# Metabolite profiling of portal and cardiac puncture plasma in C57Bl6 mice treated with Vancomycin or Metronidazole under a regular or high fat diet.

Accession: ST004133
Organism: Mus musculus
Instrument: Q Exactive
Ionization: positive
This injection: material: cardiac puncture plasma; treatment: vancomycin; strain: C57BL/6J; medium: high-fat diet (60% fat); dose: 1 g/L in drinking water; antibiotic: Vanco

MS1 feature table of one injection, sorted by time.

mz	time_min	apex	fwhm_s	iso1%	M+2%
365.102	6.18	2.0e6	3	17	-
274.181	6.18	1.2e6	3	-	-
187.143	6.18	4.6e5	3	-	-
286.153	6.18	1.9e5	2	-	-
232.062	6.19	1.5e6	3	9	-
135.101	6.19	2.4e5	27	-	-
144.174	6.19	2.2e5	2	-	-
86.059	6.19	6.4e5	4	-	-
127.072	6.19	1.7e5	2	-	-
255.078	6.20	7.7e5	2	-	-
91.053	6.20	2.8e5	1	-	-
354.135	6.20	5.6e5	3	-	-
546.162	6.20	4.7e5	1	-	-
253.116	6.20	6.6e5	2	-	-
474.203	6.20	5.9e5	2	-	-
105.064	6.20	5.5e5	1	-	-
369.381	6.21	1.2e6	2	-	-
343.121	6.21	9.7e5	2	-	-
156.057	6.21	7.2e5	1	-	-
208.042	6.22	8.6e5	2	-	-
78.045	6.22	1.8e6	2	-	-
131.059	6.22	3.7e5	2	-	-
77.037	6.23	1.2e6	3	-	-
118.064	6.24	2.2e6	2	-	-
144.080	6.24	9.6e5	4	-	-
78.045	6.24	2.3e6	1	-	-
159.985	6.24	1.7e6	2	-	-
639.953	6.25	2.0e6	2	-	-
105.064	6.25	2.0e6	2	-	-
159.988	6.26	1.5e6	2	-	-
120.056	6.26	9.3e5	3	-	-
123.060	6.26	8.6e5	3	-	-
408.280	6.26	6.0e5	3	-	-
533.266	6.27	7.2e5	2	-	-
331.066	6.27	2.0e6	3	-	-
230.083	6.28	2.3e6	2	-	-
705.103	6.28	1.7e6	2	-	-
581.085	6.28	1.4e6	2	-	-
706.097	6.28	2.0e6	2	-	-
127.018	6.28	1.4e6	4	-	-
143.048	6.29	1.1e6	3	-	-
159.985	6.29	6.5e5	1	-	-
751.087	6.29	7.3e5	2	-	-
273.017	6.29	7.1e5	3	-	-
141.000	6.29	4.8e5	1	-	-
378.044	6.29	4.5e5	2	-	-
221.090	6.30	7.4e5	2	-	-
248.166	6.30	7.1e5	2	-	-
232.168	6.30	4.1e5	2	-	-
252.033	6.30	3.9e5	2	-	-
127.021	6.30	2.4e6	3	-	-
211.062	6.30	6.1e5	2	-	-
398.030	6.31	1.7e6	5	-	-
333.124	6.31	5.4e5	3	-	-
309.178	6.31	3.5e5	3	-	-
681.487	6.31	2.9e5	2	-	-
149.006	6.31	2.6e5	2	-	-
518.089	6.31	2.5e5	2	-	-
96.371	6.31	2.4e5	2	-	-
523.045	6.31	1.2e6	4	-	-
216.084	6.31	7.3e5	20	-	-
319.109	6.31	4.7e5	3	-	-
149.999	6.31	4.7e5	3	-	-
391.281	6.31	3.2e5	2	-	-
254.034	6.31	2.8e5	1	-	-
400.026	6.31	2.7e5	2	-	-
525.041	6.31	2.2e5	1	-	-
80.963	6.32	2.1e5	2	-	-
467.294	6.32	2.1e5	2	-	-
774.072	6.32	2.0e5	2	-	-
171.079	6.32	1.7e5	2	-	-
130.158	6.32	9.8e5	9	-	-
239.147	6.32	4.2e5	16	-	-
81.017	6.33	9.6e5	19	-	-
163.132	6.33	7.8e5	18	-	-
278.123	6.33	2.8e5	3	-	-
130.060	6.33	2.3e5	3	-	-
112.050	6.33	2.2e5	2	-	-
189.029	6.33	1.8e5	3	-	-
331.121	6.33	1.7e5	2	-	-
146.979	6.33	6.5e5	17	-	-
286.272	6.33	5.1e5	4	-	-
528.305	6.33	2.1e5	3	-	-
87.055	6.33	1.8e5	5	-	-
195.122	6.33	1.1e6	17	12	-
169.985	6.33	9.1e5	3	-	-
341.081	6.33	3.5e5	2	-	-
457.310	6.33	2.9e5	3	32	-
300.199	6.33	2.6e5	10	-	-
171.185	6.33	2.2e5	16	-	-
132.076	6.34	2.7e5	2	-	-
240.179	6.34	2.5e5	3	-	-
199.041	6.34	2.5e5	3	-	-
451.087	6.34	3.4e5	3	22	-
256.174	6.34	2.1e5	9	-	-
360.147	6.34	1.8e5	4	-	-
173.164	6.35	6.8e5	3	-	-
83.060	6.35	4.5e5	8	-	-
257.093	6.35	4.9e5	3	8	-
132.101	6.35	4.3e5	4	-	-
141.065	6.35	3.7e5	3	-	-
220.107	6.35	2.6e5	3	-	-
135.101	6.36	2.8e5	4	-	-
327.065	6.36	2.2e6	5	11	-
476.304	6.36	1.1e6	4	23	-
423.268	6.36	6.9e5	3	27	-
438.295	6.36	3.9e5	3	21	-
139.122	6.36	2.1e5	5	-	-
365.103	6.37	1.8e5	6	-	-
142.158	6.37	1.7e5	4	-	-
204.040	6.37	7.3e5	5	-	-
151.096	6.37	6.1e5	17	-	-
349.119	6.37	2.0e5	3	-	-
275.169	6.37	1.9e5	3	-	-
202.037	6.37	3.1e5	4	-	-
75.099	6.37	2.3e5	11	-	-
349.047	6.37	1.8e5	3	-	-
481.259	6.37	1.8e5	3	-	-
175.086	6.38	5.2e5	3	-	-
161.078	6.38	4.2e5	3	-	-
528.295	6.38	3.1e5	2	-	-
548.272	6.38	3.1e5	3	42	-
255.078	6.38	3.0e5	3	-	-
178.104	6.38	2.7e5	3	-	-
104.061	6.39	6.1e5	1	-	-
186.029	6.39	5.0e5	4	-	-
265.080	6.39	2.0e5	3	-	-
281.111	6.40	2.2e6	3	14	-
177.101	6.40	2.1e6	3	-	-
221.090	6.40	6.0e5	3	-	-
296.093	6.40	2.1e5	2	-	-
226.052	6.40	2.7e6	4	12	-
504.304	6.40	6.3e5	3	34	-
565.279	6.40	5.5e5	4	-	-
524.272	6.40	4.6e5	4	27	-
191.081	6.40	2.2e5	4	-	-
128.070	6.40	1.9e5	7	-	-
111.091	6.40	1.8e5	4	-	-
560.324	6.41	1.4e6	6	25	9
104.061	6.41	6.5e5	3	-	-
627.124	6.41	2.2e5	3	-	-
121.064	6.41	1.2e6	3	10	-
138.091	6.41	6.2e5	4	9	-
122.096	6.41	3.4e5	16	-	-
121.087	6.41	3.2e5	3	-	-
103.053	6.41	2.6e5	3	-	-
425.078	6.41	1.9e6	4	22	10
102.127	6.41	9.4e5	10	-	-
220.062	6.41	1.9e5	3	-	-
626.122	6.42	6.5e5	4	-	-
318.179	6.42	2.0e5	1	-	-
135.101	6.42	2.5e5	13	-	-
193.096	6.43	8.9e5	3	10	-
217.103	6.43	2.7e5	7	-	-
258.191	6.43	1.9e5	2	-	-
128.081	6.43	1.8e5	3	-	-
308.192	6.43	1.7e5	4	-	-
246.015	6.43	9.9e5	6	-	-
83.060	6.43	3.6e5	10	-	-
468.306	6.43	1.8e5	3	-	-
512.464	6.44	3.1e5	2	28	-
316.209	6.44	2.6e5	3	-	-
100.075	6.44	2.1e5	9	-	-
205.096	6.44	6.2e5	3	15	-
244.225	6.44	3.3e5	2	16	-
272.231	6.44	2.6e5	3	-	-
123.091	6.44	1.8e5	18	-	-
264.050	6.45	5.9e5	3	8	-
398.293	6.45	8.8e5	3	15	-
277.174	6.45	2.7e5	3	-	-
500.272	6.46	6.2e5	3	32	-
116.106	6.46	2.0e5	4	-	-
315.135	6.46	6.8e5	3	17	-
198.184	6.46	4.3e5	18	-	-
285.288	6.46	3.6e5	3	-	-
385.376	6.47	4.5e5	3	-	-
441.279	6.47	4.2e5	3	20	-
443.294	6.47	1.4e6	4	23	-
220.135	6.47	4.0e5	3	9	-
786.459	6.47	2.0e5	2	42	-
762.459	6.48	4.3e5	2	51	-
468.342	6.48	1.9e5	2	-	-
476.272	6.48	8.3e5	3	25	-
120.080	6.49	1.3e6	3	8	-
639.331	6.49	7.1e5	2	32	-
353.142	6.49	9.3e5	4	26	-
617.349	6.49	5.0e5	2	47	-
77.293	6.49	3.1e5	3	-	-
264.194	6.49	2.4e5	4	-	-
661.313	6.49	1.8e5	2	55	-
452.273	6.50	1.8e5	2	-	-
786.592	6.50	1.7e5	7	-	-
373.123	6.50	2.7e5	3	-	-
90.275	6.50	2.4e5	3	-	-
449.281	6.51	1.9e6	5	-	-
409.288	6.51	1.8e6	6	21	-
156.137	6.51	8.5e5	4	11	-
126.021	6.51	1.2e6	3	-	-
156.101	6.51	4.9e5	6	-	-
128.106	6.51	4.3e5	6	-	-
